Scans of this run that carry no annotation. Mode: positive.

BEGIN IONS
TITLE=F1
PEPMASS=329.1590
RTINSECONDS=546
183.103 12
197.083 13
231.216 14
251.210 22
255.114 11
256.121 16
271.227 15
282.279 13
309.090 13
327.172 10
329.163 100
END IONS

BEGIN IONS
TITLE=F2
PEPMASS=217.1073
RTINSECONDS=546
216.113 5
216.221 12
217.106 100
217.162 15
END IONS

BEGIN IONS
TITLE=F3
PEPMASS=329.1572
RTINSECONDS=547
115.075 10
137.054 9
141.092 10
163.118 9
179.114 10
197.059 5
197.079 8
199.036 7
223.138 6
241.144 9
253.145 6
255.115 5
255.197 9
269.178 9
269.207 6
270.286 9
271.153 8
273.221 11
283.152 3
291.188 8
311.177 7
327.159 13
327.256 8
329.156 100
END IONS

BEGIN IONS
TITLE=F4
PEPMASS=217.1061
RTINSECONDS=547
154.970 14
158.118 19
217.106 100
END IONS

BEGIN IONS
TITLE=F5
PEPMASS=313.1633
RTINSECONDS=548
101.060 25
127.148 20
138.065 33
139.069 34
161.094 17
169.090 20
181.081 20
193.080 19
207.206 19
237.118 30
253.152 31
269.197 15
270.280 22
271.126 17
293.163 21
294.178 20
296.240 24
297.128 14
311.144 16
313.163 100
END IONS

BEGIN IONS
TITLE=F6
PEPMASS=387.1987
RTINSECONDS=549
96.097 21
99.040 18
123.116 16
152.039 7
196.062 5
207.033 18
223.071 30
271.143 16
287.219 16
288.138 34
341.189 10
369.232 34
385.176 33
385.263 23
385.321 24
387.196 100
END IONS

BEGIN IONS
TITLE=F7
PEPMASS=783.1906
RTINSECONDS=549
100.076 10
117.095 9
157.130 13
177.115 13
177.164 10
195.093 17
224.068 8
233.172 33
282.056 10
285.018 22
287.014 14
291.223 16
299.047 8
313.175 18
325.158 8
337.101 16
356.072 9
357.064 12
371.111 12
373.095 20
374.099 9
386.174 10
399.227 13
401.907 10
412.179 9
441.206 9
445.119 10
446.127 9
467.364 12
475.366 14
500.253 8
506.094 11
524.152 11
563.985 8
781.193 100
783.192 64
END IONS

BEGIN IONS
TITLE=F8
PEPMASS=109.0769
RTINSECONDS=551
98.953 77
109.076 100
END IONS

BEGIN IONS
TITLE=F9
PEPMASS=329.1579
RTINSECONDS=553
99.047 9
109.065 9
115.073 10
121.105 5
137.057 5
143.109 6
195.101 10
207.116 7
211.174 8
218.112 6
225.074 8
232.858 5
251.133 6
251.157 6
252.997 7
255.123 5
269.206 4
282.266 6
283.151 7
283.897 9
309.164 5
311.177 6
327.128 10
327.255 9
329.159 100
END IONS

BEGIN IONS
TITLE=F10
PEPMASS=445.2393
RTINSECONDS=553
123.114 22
131.087 40
149.026 23
255.068 35
267.155 23
277.166 45
279.189 10
281.136 35
289.973 17
290.012 22
347.254 26
353.233 25
359.029 50
417.116 28
429.079 32
443.211 71
443.297 28
443.342 100
END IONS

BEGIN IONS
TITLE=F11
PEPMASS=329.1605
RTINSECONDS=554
121.019 9
137.056 4
176.150 9
197.081 20
209.016 8
215.155 13
256.045 8
258.202 4
269.127 7
271.289 7
273.178 11
283.154 11
299.250 9
311.222 8
313.125 14
313.235 7
327.134 7
329.159 100
END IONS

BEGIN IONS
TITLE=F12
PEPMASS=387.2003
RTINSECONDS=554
109.102 4
163.078 5
169.088 8
184.118 14
203.122 16
205.116 17
253.074 15
253.131 12
255.123 22
299.075 13
307.264 9
312.151 13
331.210 12
341.216 24
385.177 15
385.223 21
385.270 17
385.306 24
387.205 100
END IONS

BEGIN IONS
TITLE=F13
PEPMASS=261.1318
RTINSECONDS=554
107.071 100
132.966 76
139.101 72
187.093 40
207.132 78
245.141 71
END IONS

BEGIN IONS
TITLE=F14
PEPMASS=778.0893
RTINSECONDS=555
145.086 6
182.086 6
191.107 10
206.125 8
228.092 8
235.962 9
243.941 7
248.912 7
249.100 8
269.001 10
274.978 9
329.151 8
338.928 7
355.167 9
356.072 8
371.109 21
374.092 7
375.115 12
399.265 9
407.204 7
414.214 9
421.234 11
429.957 8
435.316 9
443.129 9
445.133 11
450.924 8
461.249 7
561.963 14
612.533 7
693.988 100
694.933 11
695.000 33
736.040 19
775.564 13
778.087 18
END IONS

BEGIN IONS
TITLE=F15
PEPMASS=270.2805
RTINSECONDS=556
115.077 18
181.087 11
237.106 8
254.213 12
270.282 100
END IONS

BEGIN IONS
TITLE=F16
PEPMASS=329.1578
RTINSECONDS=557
83.049 11
84.082 20
135.084 11
137.056 13
151.071 10
165.060 7
166.131 10
186.137 15
187.102 7
205.119 12
209.081 9
217.877 7
221.160 13
250.225 9
255.118 6
270.287 14
271.228 7
275.123 6
284.019 8
284.220 5
286.240 11
292.227 7
295.220 3
310.316 12
327.159 9
327.187 10
327.239 6
329.157 100
END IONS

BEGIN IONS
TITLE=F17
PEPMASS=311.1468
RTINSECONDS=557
87.084 47
109.071 54
134.108 54
193.154 42
194.080 23
203.107 57
237.112 32
237.144 36
239.090 31
265.229 38
270.282 59
278.153 17
309.125 100
END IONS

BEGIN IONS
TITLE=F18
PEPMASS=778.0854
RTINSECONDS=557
115.115 9
117.093 10
175.125 7
177.119 8
218.113 10
223.064 12
248.992 10
265.107 8
293.300 6
295.108 6
297.930 7
299.064 10
307.265 6
319.227 9
341.131 6
355.062 7
368.009 7
369.182 6
371.102 10
429.943 8
445.105 7
448.283 9
501.964 8
543.957 7
561.967 20
609.323 6
687.561 8
693.990 100
694.985 7
736.049 14
736.988 8
737.041 11
739.272 6
773.587 6
775.374 7
778.091 18
END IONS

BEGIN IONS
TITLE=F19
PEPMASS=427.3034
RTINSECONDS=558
123.046 35
127.110 21
135.060 26
139.088 11
174.039 12
280.166 19
281.213 18
283.110 15
307.046 16
312.265 12
335.184 13
356.073 20
359.048 25
362.371 11
367.198 9
369.294 13
381.242 20
395.200 10
403.191 16
409.242 9
409.272 16
411.231 13
425.199 35
425.285 38
427.304 100
END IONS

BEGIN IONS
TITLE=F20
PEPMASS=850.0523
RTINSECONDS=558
117.094 5
118.095 3
145.081 3
159.137 3
175.129 11
227.921 3
233.172 4
234.182 3
246.926 4
248.930 3
277.930 3
288.019 4
299.923 4
315.098 3
317.933 4
339.947 3
349.257 3
355.083 3
359.938 3
371.105 6
377.347 4
388.992 3
431.946 4
445.126 6
448.105 3
449.976 3
451.955 3
453.184 3
563.992 4
675.983 13
808.002 100
809.003 14
809.991 6
814.614 3
847.427 5
850.053 36
END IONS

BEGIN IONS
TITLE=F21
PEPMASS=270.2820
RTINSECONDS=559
100.109 20
137.061 20
151.074 12
151.113 11
153.128 19
169.128 17
191.105 13
195.133 16
205.156 10
206.157 13
209.117 16
213.114 17
233.030 7
234.128 21
234.164 13
235.129 12
246.036 18
253.202 14
270.278 100
END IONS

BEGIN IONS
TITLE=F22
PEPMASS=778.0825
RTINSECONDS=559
117.091 10
118.125 11
147.085 10
175.133 8
209.120 8
225.926 5
247.166 8
250.958 7
273.200 6
281.045 5
281.172 5
289.257 8
291.151 10
317.934 19
337.102 6
337.934 9
340.912 7
353.293 7
371.106 6
373.099 11
407.306 8
417.213 8
429.974 6
475.281 7
497.206 7
503.127 7
530.498 5
535.235 10
561.971 27
581.981 7
591.490 8
693.992 100
694.993 14
696.012 5
736.045 18
778.077 39
END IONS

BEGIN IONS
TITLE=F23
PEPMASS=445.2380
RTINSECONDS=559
98.068 20
123.083 17
132.100 26
157.089 21
163.116 13
169.097 19
179.013 15
191.102 5
225.046 14
226.043 12
234.062 9
240.084 10
246.028 10
269.131 38
300.175 25
335.180 21
359.032 7
360.040 16
370.183 10
399.237 18
409.273 6
416.795 14
425.327 24
426.323 18
429.110 19
443.207 11
443.245 31
443.304 15
443.337 29
445.240 100
END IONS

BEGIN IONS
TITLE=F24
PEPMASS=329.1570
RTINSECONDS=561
98.985 14
115.045 11
155.073 8
176.985 12
225.072 6
248.084 7
255.116 12
269.141 2
270.256 5
270.282 9
271.102 5
281.220 11
281.919 9
293.171 6
295.233 13
299.088 5
309.125 6
309.166 8
309.218 8
327.099 7
327.157 7
327.184 16
329.157 100
END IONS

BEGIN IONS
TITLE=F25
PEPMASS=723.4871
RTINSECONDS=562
117.092 8
125.135 6
157.117 8
169.081 4
203.132 5
233.172 4
251.055 4
265.111 4
306.322 4
307.107 5
313.192 5
327.077 7
328.096 5
333.208 4
363.246 5
365.101 6
383.140 26
384.149 17
395.157 4
411.193 4
439.200 32
440.203 20
441.203 4
495.270 31
496.269 22
551.330 34
552.336 8
605.520 5
607.393 36
608.393 17
663.453 100
664.458 38
665.463 5
666.477 4
685.429 26
687.447 6
END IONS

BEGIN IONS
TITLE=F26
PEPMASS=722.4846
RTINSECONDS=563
99.082 12
115.073 10
155.114 7
198.121 6
207.142 11
233.040 8
251.047 18
305.177 8
308.122 7
323.151 7
327.083 21
328.077 9
363.264 8
371.272 7
377.229 7
379.169 6
380.178 6
383.144 23
383.240 6
384.144 13
407.149 6
439.202 63
440.205 31
495.270 100
496.277 17
514.264 6
551.333 45
552.332 18
569.333 7
607.415 27
608.401 12
663.452 85
664.456 62
665.461 10
685.447 25
719.570 9
END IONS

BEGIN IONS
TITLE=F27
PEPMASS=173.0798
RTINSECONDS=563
172.129 26
172.166 22
173.081 100
173.129 7
173.160 5
END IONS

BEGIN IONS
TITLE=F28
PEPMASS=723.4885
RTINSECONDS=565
103.039 3
109.102 4
117.087 4
123.083 3
157.120 3
200.121 6
213.152 4
224.103 4
241.057 3
251.050 5
281.104 3
302.015 4
323.298 3
327.079 31
339.165 4
382.205 3
383.142 49
384.151 6
439.205 73
440.204 11
495.269 55
496.265 33
497.274 5
551.324 49
552.334 25
594.523 3
607.395 35
608.302 4
608.403 11
663.454 100
664.459 46
665.463 13
685.429 22
686.445 13
687.430 4
721.371 4
END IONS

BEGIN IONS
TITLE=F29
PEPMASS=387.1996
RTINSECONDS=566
137.058 10
137.096 8
169.080 12
174.994 13
179.066 7
190.103 11
215.125 7
239.128 11
249.190 9
251.122 11
253.134 8
255.113 7
267.152 4
307.264 10
317.174 8
339.342 18
341.192 12
371.226 7
385.122 10
385.192 27
385.253 16
387.198 100
END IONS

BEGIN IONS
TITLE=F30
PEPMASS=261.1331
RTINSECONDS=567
171.076 19
185.126 14
187.076 12
203.098 10
261.131 100
END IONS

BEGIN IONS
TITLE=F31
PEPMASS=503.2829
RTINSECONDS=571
101.064 11
123.077 6
151.073 11
198.092 11
207.123 10
210.129 7
237.139 8
255.214 10
259.154 10
261.098 3
305.144 6
323.179 15
329.157 10
335.214 10
347.265 7
399.230 7
419.936 4
423.318 7
457.283 15
501.198 10
501.269 6
501.780 3
503.281 100
END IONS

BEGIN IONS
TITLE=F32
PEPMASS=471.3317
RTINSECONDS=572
132.098 14
151.141 12
194.088 14
195.071 20
199.054 16
238.081 16
239.091 18
247.126 16
255.110 14
269.109 17
271.160 19
289.176 12
295.186 5
303.109 14
323.219 14
370.123 18
381.801 17
420.275 29
423.279 14
435.196 19
435.236 24
449.088 14
451.419 17
456.274 14
469.213 21
471.334 100
END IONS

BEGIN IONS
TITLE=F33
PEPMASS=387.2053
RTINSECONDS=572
113.060 23
119.088 28
133.089 42
137.099 48
173.098 35
174.991 23
179.067 18
183.061 51
187.109 36
190.096 41
191.106 39
195.102 31
225.036 38
225.151 42
241.136 40
251.005 28
264.162 52
265.030 21
271.165 22
301.159 50
303.164 45
327.177 21
327.218 30
349.241 45
369.359 33
385.178 83
385.292 100
END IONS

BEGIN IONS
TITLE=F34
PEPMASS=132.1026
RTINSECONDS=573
86.101 14
132.103 100
END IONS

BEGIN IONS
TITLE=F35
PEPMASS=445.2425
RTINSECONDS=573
83.083 11
85.071 10
123.079 15
137.061 19
142.093 13
153.091 16
155.105 21
184.104 34
189.084 10
197.111 15
229.138 10
237.103 5
253.182 10
259.108 18
273.152 13
279.204 10
325.120 11
325.210 11
327.145 14
328.075 19
341.141 11
341.285 10
359.025 15
367.112 21
367.878 9
399.222 13
427.267 7
430.214 15
443.079 15
443.244 26
443.325 18
445.237 100
END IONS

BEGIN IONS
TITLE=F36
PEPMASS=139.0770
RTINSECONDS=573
138.075 5
138.104 15
139.044 8
139.076 100
139.111 23
END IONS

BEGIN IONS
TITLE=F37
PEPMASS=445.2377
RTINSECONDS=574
83.084 17
114.093 13
118.089 14
161.096 12
174.102 8
209.117 7
243.292 20
255.195 10
275.032 6
277.184 11
295.146 8
329.170 8
338.342 14
344.214 14
357.200 9
359.030 15
360.037 12
373.160 6
377.050 6
425.325 10
429.084 15
443.347 10
445.244 100
END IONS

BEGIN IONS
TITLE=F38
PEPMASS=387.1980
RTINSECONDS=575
115.077 10
157.085 6
187.147 11
191.110 7
195.099 11
213.116 17
249.172 14
255.123 17
269.276 14
285.128 13
291.202 11
307.256 12
313.198 7
316.094 11
342.105 10
342.203 7
385.177 16
385.257 11
385.309 4
387.199 100
END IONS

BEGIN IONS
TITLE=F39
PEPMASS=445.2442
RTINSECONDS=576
113.059 46
113.134 59
133.091 24
137.091 29
149.063 54
169.084 36
183.061 24
253.168 35
259.117 34
283.194 27
304.069 54
313.154 26
327.176 13
327.219 21
339.183 21
341.072 24
341.211 48
360.024 16
365.346 33
374.211 32
376.837 11
399.237 13
405.144 21
409.253 22
415.038 23
443.180 60
443.325 100
END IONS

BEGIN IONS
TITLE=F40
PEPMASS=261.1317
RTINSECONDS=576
101.057 27
115.074 24
127.082 22
175.033 15
184.096 19
200.153 17
201.105 22
261.130 100
END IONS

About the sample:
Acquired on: maXis
Preparation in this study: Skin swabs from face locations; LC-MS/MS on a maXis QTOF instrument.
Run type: pooled QC
Project: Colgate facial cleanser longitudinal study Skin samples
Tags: Facial cleanser, skin, temporal
